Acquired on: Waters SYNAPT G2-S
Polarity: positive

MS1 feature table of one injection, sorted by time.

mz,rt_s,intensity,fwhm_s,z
338.140,527,4.5e2,22,-
268.297,528,7.1e2,16,-
444.175,528,4.9e2,11,-
325.208,528,5.9e2,8,-
364.138,528,5.8e2,7,-
581.287,528,5.5e2,6,-
572.229,528,5.4e2,13,-
1130.298,528,5.1e2,5,-
670.261,528,4.6e2,7,-
723.357,528,4.9e2,19,-
304.081,529,6.9e2,5,-
440.196,529,6.2e2,20,-
517.167,529,4.4e2,7,-
559.240,529,5.8e2,3,-
224.125,529,4.4e2,21,-
416.152,529,4.6e2,8,-
1023.365,530,4.8e2,4,-
202.178,530,4.4e2,14,-
352.211,530,5.5e2,10,-
466.225,531,7.4e2,6,1
324.152,531,5.4e2,4,-
537.259,531,6.4e2,5,-
528.259,531,5.1e2,15,-
153.111,533,6.6e2,4,-
152.117,533,5.0e2,6,-
182.091,533,4.7e2,4,-
150.101,533,5.1e2,5,-
457.225,533,6.6e2,6,-
687.191,533,4.9e2,6,-
345.085,533,4.3e2,5,-
435.174,534,7.9e2,7,-
183.082,534,6.5e2,2,-
286.307,534,4.6e2,5,-
339.224,534,6.7e2,6,-
510.249,535,6.9e2,2,-
400.137,535,6.2e2,12,-
297.141,535,5.1e2,12,-
341.177,535,5.0e2,11,-
910.249,535,4.8e2,7,-
412.215,535,5.6e2,7,-
